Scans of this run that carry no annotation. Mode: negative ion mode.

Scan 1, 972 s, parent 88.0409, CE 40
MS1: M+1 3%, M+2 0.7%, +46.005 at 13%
strong (>30%): 88.0408
weak (<5%): 58.4767 83.4231

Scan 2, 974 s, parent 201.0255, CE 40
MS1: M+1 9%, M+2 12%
strong (>30%): 59.0137
medium (5-30%): 157.0357
weak (<5%): 201.0258

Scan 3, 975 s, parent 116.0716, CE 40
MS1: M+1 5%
strong (>30%): 116.0717
weak (<5%): 86.7052

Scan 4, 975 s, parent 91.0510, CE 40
strong (>30%): 91.0511
weak (<5%): 51.2959 59.2831 76.9283

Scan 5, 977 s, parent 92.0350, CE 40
strong (>30%): 92.0351
weak (<5%): 56.8140 58.0440 60.6606 67.6794 74.3663

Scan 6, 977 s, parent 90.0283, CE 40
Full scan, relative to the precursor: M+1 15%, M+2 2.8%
strong (>30%): 90.0283
weak (<5%): 56.9541 72.0173 81.0491

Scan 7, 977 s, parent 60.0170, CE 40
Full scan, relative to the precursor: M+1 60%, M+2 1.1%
strong (>30%): 60.0171

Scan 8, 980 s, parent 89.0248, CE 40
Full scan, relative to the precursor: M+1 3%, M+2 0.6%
strong (>30%): 89.0249
weak (<5%): 58.6360 62.8395 64.4174 83.5336

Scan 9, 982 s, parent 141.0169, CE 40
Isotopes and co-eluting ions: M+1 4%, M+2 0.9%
strong (>30%): 59.0137

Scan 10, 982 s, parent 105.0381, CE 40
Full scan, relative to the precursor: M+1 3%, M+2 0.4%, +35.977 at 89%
strong (>30%): 61.0204 76.0397 105.0382
weak (<5%): 58.0288

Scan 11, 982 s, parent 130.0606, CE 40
strong (>30%): 99.0476 130.0612
medium (5-30%): 50.0575 84.0823 112.0498

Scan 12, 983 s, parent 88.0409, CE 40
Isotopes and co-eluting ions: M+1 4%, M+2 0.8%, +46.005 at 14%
strong (>30%): 88.0408
weak (<5%): 67.5328 73.8187

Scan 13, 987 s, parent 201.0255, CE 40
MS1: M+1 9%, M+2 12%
strong (>30%): 59.0136
medium (5-30%): 157.0356
weak (<5%): 201.0252

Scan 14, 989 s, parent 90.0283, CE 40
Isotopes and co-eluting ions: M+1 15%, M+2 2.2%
strong (>30%): 90.0284
weak (<5%): 56.7484 57.8386 77.7768 80.6645

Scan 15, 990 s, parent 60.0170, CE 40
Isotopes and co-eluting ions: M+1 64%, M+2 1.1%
strong (>30%): 60.0171

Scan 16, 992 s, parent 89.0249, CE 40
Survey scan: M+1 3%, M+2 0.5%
strong (>30%): 89.0249
weak (<5%): 59.5927 71.0136

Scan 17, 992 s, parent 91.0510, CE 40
strong (>30%): 91.0510
weak (<5%): 51.6265 78.2116

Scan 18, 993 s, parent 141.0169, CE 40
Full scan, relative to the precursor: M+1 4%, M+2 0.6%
strong (>30%): 59.0136

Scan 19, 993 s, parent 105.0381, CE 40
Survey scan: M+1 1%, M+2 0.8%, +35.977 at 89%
strong (>30%): 61.0204 76.0397 105.0381
weak (<5%): 58.0287 73.8815

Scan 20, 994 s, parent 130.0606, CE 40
strong (>30%): 99.0478 130.0614
medium (5-30%): 71.9165 72.0172 112.0499

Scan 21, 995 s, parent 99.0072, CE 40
strong (>30%): 59.0137 73.0296
medium (5-30%): 57.3812 60.8306 63.4930 74.2592 91.2042

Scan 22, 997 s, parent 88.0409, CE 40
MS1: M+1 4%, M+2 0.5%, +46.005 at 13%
strong (>30%): 88.0408
weak (<5%): 51.3418 58.8293 68.4886

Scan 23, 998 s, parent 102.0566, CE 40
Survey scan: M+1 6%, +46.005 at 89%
strong (>30%): 60.0170 61.0204 74.0249 75.0363 76.0397

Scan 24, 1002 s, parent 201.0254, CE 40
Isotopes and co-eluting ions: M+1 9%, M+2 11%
strong (>30%): 59.0137
medium (5-30%): 157.0358
weak (<5%): 201.0255

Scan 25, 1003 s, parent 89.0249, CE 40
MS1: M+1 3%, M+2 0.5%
strong (>30%): 89.0249
weak (<5%): 61.9594 71.0136 87.0093

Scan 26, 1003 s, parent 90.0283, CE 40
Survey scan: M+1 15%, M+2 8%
strong (>30%): 90.0283
weak (<5%): 61.1774 72.0172 72.3290 78.1258 85.9939

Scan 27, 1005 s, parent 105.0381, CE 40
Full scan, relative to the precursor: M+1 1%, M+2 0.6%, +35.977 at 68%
strong (>30%): 61.0204 76.0397 105.0381
weak (<5%): 58.0288 60.0127

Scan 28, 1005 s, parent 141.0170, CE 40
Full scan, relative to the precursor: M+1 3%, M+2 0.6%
strong (>30%): 59.0137

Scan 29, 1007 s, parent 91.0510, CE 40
strong (>30%): 91.0511
weak (<5%): 86.6003 86.6753

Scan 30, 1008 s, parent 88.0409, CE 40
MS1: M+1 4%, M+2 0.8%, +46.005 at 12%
strong (>30%): 88.0408
weak (<5%): 51.6404 51.7213 67.5464 70.2080 70.6745 71.0139 79.9305 80.6180

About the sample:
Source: Mus musculus
Mass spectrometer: Thermo Q Exactive Orbitrap
Preparation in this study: Organoids washed in PBS, flash-frozen; extracted with 80% methanol and freeze-thaw, speedvac dried, resuspended in 80% acetonitrile; HILIC (XBridge BEH Amide) Q Exactive Orbitrap, polarity switching, m/z 60-900, data-dependent MS2.
Sample: extract: 80% methanol; treatment: none (no isotopic labeling); strain: Rx-GFP knock-in EB5 embryonic stem cell line; genotype: wild type; material: embryonic stem cell derived eye organoids
Title: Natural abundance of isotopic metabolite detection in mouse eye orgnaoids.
